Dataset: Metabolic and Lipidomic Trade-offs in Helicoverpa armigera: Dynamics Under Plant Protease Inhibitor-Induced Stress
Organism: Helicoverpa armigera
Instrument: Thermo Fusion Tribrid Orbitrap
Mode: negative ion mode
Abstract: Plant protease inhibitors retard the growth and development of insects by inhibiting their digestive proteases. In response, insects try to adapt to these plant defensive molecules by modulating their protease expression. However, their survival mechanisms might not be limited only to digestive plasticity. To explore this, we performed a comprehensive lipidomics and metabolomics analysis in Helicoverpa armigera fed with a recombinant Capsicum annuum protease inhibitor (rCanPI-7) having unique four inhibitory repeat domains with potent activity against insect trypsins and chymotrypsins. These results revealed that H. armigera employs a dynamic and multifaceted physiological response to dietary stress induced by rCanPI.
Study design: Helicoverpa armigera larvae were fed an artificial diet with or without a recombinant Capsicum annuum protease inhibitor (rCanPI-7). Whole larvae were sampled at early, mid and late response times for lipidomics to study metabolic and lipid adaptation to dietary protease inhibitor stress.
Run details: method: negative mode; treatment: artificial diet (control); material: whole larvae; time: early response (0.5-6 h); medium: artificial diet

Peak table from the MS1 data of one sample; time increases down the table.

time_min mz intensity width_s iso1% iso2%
16.06 230.9003 1.8e4 120 - -
16.06 255.9223 1.1e4 108 - -
16.06 380.2726 8.6e3 56 - -
16.09 329.2339 9.3e3 56 - -
16.15 294.1796 7.5e4 115 - -
16.15 323.9098 2.2e4 121 - -
16.15 501.8574 1.4e4 103 - -
16.15 310.1745 9.2e3 54 - -
16.18 361.1638 4.5e4 138 - -
16.18 391.8975 2.7e4 117 - -
16.18 354.8495 1.5e4 96 - -
16.18 754.7437 1.5e4 89 - -
16.18 449.8562 1.3e4 102 - -
16.18 519.8409 1.1e4 98 - -
16.21 490.8249 3.9e4 103 - -
16.21 443.8983 3.8e4 131 - -
16.21 424.8344 2.5e4 107 - -
16.21 637.5909 2.2e4 100 - -
16.21 436.8601 1.5e4 106 - -
16.21 639.8294 1.2e4 105 - -
16.21 752.7466 1.2e4 93 - -
16.21 806.7992 8.5e3 7 - -
16.21 297.1535 8.4e3 64 - -
16.24 434.8631 8.2e4 111 - -
16.24 492.8219 3.6e4 108 - -
16.24 491.3606 2.4e4 120 - -
16.24 359.0990 1.3e4 123 - -
16.24 285.2076 1.2e4 144 - -
16.24 723.8042 8.8e3 61 - -
16.27 377.0865 2.2e4 121 - -
16.30 379.2694 3.4e4 120 - -
16.30 968.7356 1.9e4 93 - -
16.30 482.7930 1.1e4 94 - -
16.30 451.8534 9.2e3 68 - -
16.30 688.7535 9.0e3 88 - -
16.33 898.7509 2.6e4 93 - -
16.33 504.8476 1.7e4 111 - -
16.33 325.9069 8.4e3 63 - -
16.36 497.1394 1.5e4 113 - -
16.36 368.8724 1.2e4 106 - -
16.36 426.8311 1.0e4 50 - -
16.36 620.7656 9.0e3 61 - -
16.39 378.2774 1.3e4 104 - -
16.39 834.7577 1.2e4 72 - -
16.39 571.8420 1.1e4 86 - -
16.42 328.1691 1.5e4 75 - -
16.42 420.2513 1.4e4 131 - -
16.42 494.8188 1.3e4 97 - -
16.42 732.8173 9.7e3 93 - -
16.42 480.7959 9.2e3 87 - -
16.42 367.2448 8.5e3 52 - -
16.45 900.7479 2.6e4 93 - -
16.45 1170.0121 1.3e4 13 60 -
16.45 707.8174 1.3e4 100 - -
16.45 311.2024 1.3e4 98 - -
16.45 536.9038 9.8e3 44 - -
16.45 844.7862 9.0e3 61 - -
16.45 666.8070 8.9e3 16 - -
16.48 762.7756 3.9e4 104 15 -
16.48 325.1849 2.1e4 126 - -
16.48 616.7713 1.6e4 84 - -
16.48 517.8438 1.5e4 98 - -
16.48 315.2546 1.2e4 122 - -
16.48 775.8049 1.1e4 91 - -
16.48 827.5662 9.9e3 94 - -
16.48 255.1606 9.4e3 82 - -
16.48 582.8828 9.2e3 70 - -
16.48 756.7411 9.0e3 48 - -
16.48 958.7065 8.8e3 63 - -
16.51 840.7921 8.1e4 102 - -
16.51 377.2736 5.5e4 132 - -
16.51 628.7973 5.0e4 103 - -
16.51 830.7634 3.3e4 89 - -
16.51 698.7820 1.7e4 91 - -
16.51 513.8827 1.7e4 122 - -
16.51 766.7694 1.5e4 88 - -
16.51 584.8157 1.2e4 84 - -
16.51 444.8985 1.0e4 70 - -
16.54 910.7769 3.7e4 102 - -
16.54 822.7316 1.5e4 89 - -
16.54 867.8125 1.4e4 97 - -
16.54 684.7591 1.4e4 98 - -
16.54 393.8945 1.0e4 103 - -
16.57 626.8003 5.1e4 105 - -
16.57 663.8482 2.8e4 111 - -
16.57 966.7384 1.7e4 91 - -
16.57 550.7808 1.6e4 96 - -
16.57 585.8317 1.5e4 103 - -
16.57 820.7345 1.2e4 88 - -
16.60 908.7798 5.7e4 100 - -
16.60 842.7891 5.2e4 100 - -
16.60 560.8096 4.3e4 107 - -
16.60 587.8284 1.2e4 70 - -
16.60 890.7192 1.1e4 63 - -
16.60 1034.7260 1.1e4 98 - -
16.60 655.8168 9.5e3 68 - -
16.60 984.6907 9.0e3 16 - -
16.60 460.8661 8.8e3 84 - -
16.63 774.8015 7.8e4 100 - -
16.63 708.8106 1.7e4 106 - -
16.63 473.2837 1.1e4 81 - -
16.63 492.9164 8.8e3 38 - -
16.66 609.5591 5.2e4 102 46 -
16.66 581.5278 4.4e4 102 37 -
16.66 409.3120 2.4e4 118 - -
16.66 1124.7694 8.6e3 36 - -
16.69 558.8126 4.9e4 103 - -
16.69 972.7513 8.4e3 27 - -
16.72 630.7941 1.8e4 93 - -
16.72 935.7996 1.0e4 66 - -
16.72 700.8009 9.1e3 39 - -
16.74 459.8851 3.7e4 109 - -
16.74 832.7604 2.9e4 102 - -
16.74 265.1485 2.1e4 107 - -
16.74 686.7561 1.8e4 102 - -
16.74 548.7839 1.2e4 98 - -
16.74 1198.0435 1.0e4 14 - -
16.74 376.9113 9.7e3 102 - -
16.77 579.8740 5.0e4 127 - -
16.77 764.7726 4.0e4 104 - -
16.77 825.3226 1.0e4 45 - -
16.77 446.9067 9.1e3 89 - -
16.77 902.7449 8.4e3 57 - -
16.80 694.7881 5.2e4 102 13 96
16.80 916.7034 2.3e4 39 61 -
16.80 618.7684 2.1e4 97 - -
16.80 318.9478 1.4e4 75 - -
16.80 633.1146 1.1e4 88 - -
16.80 733.8337 1.0e4 70 - -
16.83 307.9231 1.6e4 130 - -
16.83 653.8195 1.4e4 88 - -
16.83 691.3829 1.1e4 22 - -
16.83 722.7883 9.6e3 84 - -
16.83 672.8791 8.7e3 94 - -
16.86 333.9387 4.6e4 132 - -
16.86 511.8860 4.5e4 129 - -
16.86 527.8727 4.0e4 112 - -
16.86 375.9107 2.1e4 132 - -
16.86 572.8348 2.0e4 107 - -
16.86 530.9473 1.7e4 129 - -
16.86 723.3412 1.6e4 68 - -
16.86 529.8696 1.5e4 112 - -
16.86 461.8821 1.2e4 102 - -
16.86 1036.7233 1.1e4 82 - -
16.86 889.2944 1.0e4 23 - -
16.86 663.4350 1.0e4 45 - -
16.86 300.8849 1.0e4 84 - -
16.86 836.7762 1.0e4 79 - -
16.86 987.2980 8.8e3 22 - -
16.86 716.3465 8.6e3 13 - -
16.89 311.1693 2.0e4 122 - -
16.89 562.8063 1.4e4 102 - -
16.89 776.7983 1.4e4 90 - -
16.89 853.8217 9.1e3 75 - -
16.89 734.7949 9.1e3 50 - -
16.89 856.7658 8.7e3 77 - -
16.92 240.9292 5.1e4 133 - -
16.92 462.9599 1.6e4 119 - -
16.92 649.8580 1.5e4 120 - -
16.92 877.8414 1.4e4 88 - -
16.92 904.7643 1.1e4 18 - -
16.92 788.7784 8.5e3 68 - -
16.95 943.7722 1.7e4 74 54 -
16.95 598.9356 1.5e4 113 - -
16.95 738.8113 1.5e4 70 - -
16.95 898.3240 1.2e4 22 - -
16.95 672.8212 1.1e4 66 - -
16.95 657.3885 1.1e4 18 - -
16.95 638.5943 9.6e3 66 - -
16.98 744.8240 3.4e4 77 - -
16.98 1044.7549 2.4e4 95 - -
16.98 607.8498 1.9e4 77 - -
16.98 666.9230 1.6e4 111 - -
16.98 670.8232 1.4e4 65 - -
16.98 565.1269 1.4e4 106 - -
16.98 445.8955 1.4e4 107 - -
16.98 682.9087 1.2e4 97 - -
16.98 711.8278 1.2e4 9 - -
16.98 292.9873 1.2e4 107 - -
16.98 740.8085 1.0e4 11 - -
16.98 609.8473 9.2e3 14 - -
16.98 606.8920 9.1e3 52 - -
16.98 787.3133 8.8e3 23 - -
16.98 843.7923 8.7e3 55 - -
16.98 486.9212 8.6e3 73 - -
17.01 595.8604 3.8e4 109 - -
17.01 637.8317 2.1e4 99 - -
17.01 360.9749 1.5e4 126 - -
17.01 1104.7112 1.1e4 77 - -
17.04 1114.7397 1.3e4 68 - -
17.04 721.8075 1.3e4 95 - -
17.04 575.8647 8.9e3 72 - -
17.07 731.8363 2.7e4 100 - -
17.07 977.7672 2.0e4 74 - -
17.07 640.8227 1.8e4 102 - -
17.07 665.8453 1.1e4 99 - -
17.07 789.7952 9.9e3 82 - -
17.07 786.3145 9.1e3 23 - -
17.07 621.3596 8.6e3 13 - -
17.10 705.8185 2.7e4 91 - -
17.10 671.8216 1.8e4 75 - -
17.10 342.9699 1.5e4 124 - -
17.10 875.7851 1.4e4 72 - -
17.10 652.8031 1.2e4 93 - -
17.10 750.8957 9.8e3 72 - -
17.10 701.1027 9.5e3 79 - -
17.10 801.8212 8.8e3 16 - -
17.13 799.8245 2.2e4 91 - -
17.13 478.9457 1.5e4 112 - -
17.13 597.8573 1.4e4 106 - -
17.16 660.3681 1.5e4 83 - -
17.16 664.8291 1.1e4 82 - -
17.19 792.3272 8.6e3 16 - -
17.22 1046.7526 1.9e4 82 - -
17.22 394.9719 1.5e4 128 - -
17.22 695.5055 1.1e4 36 - -
17.22 1012.7600 9.9e3 36 - -
17.22 973.7508 9.1e3 11 - -
17.25 410.9578 1.6e4 121 - -
17.25 691.4667 1.3e4 65 - -
17.25 596.8416 1.2e4 106 - -
17.25 718.3270 9.2e3 14 - -
17.28 265.9512 2.8e4 133 - -
17.28 942.7741 1.5e4 66 - -
17.28 603.8341 1.4e4 66 - -
17.28 808.7967 1.3e4 65 - -
17.28 791.3284 1.3e4 75 - -
17.28 689.3471 1.3e4 70 - -
17.28 574.8548 1.2e4 70 - -
17.28 813.8107 1.2e4 72 - -
17.28 938.7574 1.1e4 27 - -
17.28 826.3212 1.0e4 32 - -
17.28 602.8355 9.8e3 73 - -
17.31 1112.7424 1.8e4 81 - -
17.31 723.5371 1.3e4 72 - -
17.31 682.8511 1.2e4 50 - -
17.31 927.3037 1.1e4 34 - -
17.31 1040.7399 1.1e4 25 - -
17.31 752.3209 1.1e4 11 - -
17.31 881.7985 1.0e4 30 - -
17.34 976.7673 4.3e4 97 - -
17.34 546.9336 1.5e4 118 - -
17.37 806.7989 1.4e4 70 - -
17.37 1181.7291 1.3e4 75 - -
17.37 390.8814 1.3e4 109 - -
17.37 944.7706 1.2e4 18 - -
17.37 724.3398 1.2e4 70 - -
17.37 844.7859 8.6e3 13 - -
17.40 675.8377 3.0e4 81 - -
17.40 773.8058 2.6e4 93 - -
17.40 893.3095 1.5e4 38 - -
17.40 779.8163 1.4e4 39 - -
17.40 573.8564 1.3e4 70 - -
17.40 599.5309 1.2e4 77 - -
17.40 1147.7344 1.1e4 48 - -
17.40 362.9383 1.0e4 100 - -
17.40 758.3334 9.3e3 48 - -
17.40 544.8768 9.2e3 20 - -
17.40 690.3460 8.7e3 14 - -
17.43 401.9263 5.9e4 139 - -
17.43 709.8315 3.4e4 74 - -
17.43 812.8118 2.9e4 66 - -
17.43 642.8426 2.8e4 81 - -
17.43 608.8483 2.1e4 74 - -
17.43 739.8094 2.1e4 72 58 -
17.43 807.7973 2.0e4 54 - -
17.43 1011.7598 1.6e4 39 - -
17.43 717.8456 1.6e4 108 - -
17.43 614.9211 1.6e4 118 - -
17.43 1010.7619 1.1e4 81 - -
17.43 720.7911 1.1e4 102 - -
17.43 528.8537 1.1e4 95 - -
17.46 845.8069 2.6e4 45 - -
17.46 694.3617 1.7e4 56 - -
17.46 626.3742 1.5e4 52 - -
17.46 874.7866 1.4e4 68 - -
17.46 711.3318 1.0e4 25 111 -
17.49 777.8192 3.1e4 59 - -
17.49 978.7645 3.0e4 97 - -
17.49 641.8438 2.6e4 81 - -
17.49 880.7994 2.5e4 54 - -
17.49 841.7932 2.3e4 95 - -
17.49 1118.7555 1.8e4 43 - -
17.49 859.3161 1.6e4 32 73 -
17.49 1152.7493 1.6e4 47 - -
17.49 824.8148 1.4e4 11 102 -
17.49 655.3533 1.3e4 65 - -
17.49 745.8232 1.3e4 70 - -
17.49 1113.7415 1.2e4 65 - -
17.49 961.2970 1.0e4 25 - -
17.49 914.2965 9.3e3 13 - -
17.52 710.8303 3.4e4 70 - -
17.52 676.8362 3.0e4 66 39 -
17.52 982.7806 2.9e4 41 - -
17.52 1050.7683 2.6e4 27 - -
17.52 981.7819 2.2e4 56 - -
17.52 809.8535 2.1e4 102 - -
17.52 909.7802 2.0e4 86 - -
17.52 757.3347 1.3e4 77 - -
17.55 680.8521 6.3e4 72 64 -
17.55 613.8628 2.9e4 70 - -
17.55 1083.7625 2.1e4 29 103 -
17.55 947.7884 2.1e4 61 - -
17.55 1045.7543 2.0e4 27 - -
17.55 734.9107 1.2e4 100 - -
17.55 682.3526 1.1e4 29 - -
17.55 445.0742 1.0e4 116 - -
17.55 648.3585 9.4e3 18 - -
17.58 748.8399 6.6e4 58 73 20
17.58 612.8644 4.2e4 70 - -
17.58 778.8179 3.4e4 74 - -
17.58 743.8253 3.1e4 75 - -
17.58 811.8130 3.0e4 56 - -
17.58 948.7864 2.7e4 49 44 -
17.58 914.7931 2.6e4 75 - -
17.58 728.3555 1.9e4 50 - -
17.58 715.3480 1.9e4 31 - -
17.58 681.3537 1.3e4 59 - -
17.58 1180.7295 1.3e4 84 - -
17.58 852.3205 1.2e4 31 - -
17.58 1119.7574 9.4e3 16 - -
17.61 715.8477 6.5e4 93 - -
17.61 783.8349 6.3e4 83 - -
17.61 884.8152 5.0e4 34 - -
17.61 920.8063 4.0e4 108 - -
17.61 1016.7743 2.5e4 32 50 -
17.61 846.8055 2.4e4 75 - -
17.61 1185.7438 2.2e4 27 - -
17.61 913.7947 2.1e4 36 - -
17.61 953.3043 1.7e4 29 - -
17.61 783.3353 1.7e4 36 73 -
17.61 1117.7565 1.5e4 65 - -
17.61 1165.2583 1.1e4 14 - -
17.61 1029.7775 1.1e4 22 - -
17.61 995.2903 9.6e3 16 - -
17.61 588.9250 8.5e3 18 - -
17.64 1015.7753 2.3e4 38 - -
17.64 879.8005 2.1e4 79 - -
17.64 987.2982 1.9e4 29 - -
17.64 818.3273 1.2e4 13 - -
17.67 816.8276 6.1e4 36 79 -
17.67 919.3105 1.8e4 22 83 -
17.67 1049.7692 1.7e4 40 - -
17.67 954.8029 1.2e4 20 - -
17.70 851.8221 5.7e4 65 - -
17.70 987.7965 4.9e4 34 - -
17.70 919.8094 4.3e4 45 - -
17.70 1186.7430 2.0e4 27 62 -
17.70 851.3229 1.9e4 33 - -
17.70 1022.2900 1.5e4 25 - -
17.70 1130.7576 1.4e4 11 - -
17.70 549.8917 1.3e4 36 - -
17.70 790.8201 1.3e4 14 - -
17.70 1096.7647 1.3e4 16 93 -
17.70 520.9342 1.1e4 63 - -
17.70 1165.7530 1.1e4 14 - -
17.70 1126.4492 1.0e4 15 - -
17.73 817.3292 1.8e4 34 - -
17.73 653.3740 1.8e4 9 - -
17.73 749.3412 1.7e4 38 - -
17.73 1157.2673 1.7e4 27 - -
17.73 409.0974 1.2e4 20 - -
17.73 988.2965 1.1e4 24 - -
17.73 960.7899 8.5e3 16 - -
17.76 1089.2796 1.7e4 29 - -
17.76 759.9582 1.4e4 16 - -
17.76 1124.2722 1.3e4 25 - -
17.76 1056.2844 1.2e4 24 - -
17.76 639.8580 1.2e4 81 - -
17.79 1164.7531 1.5e4 13 - -
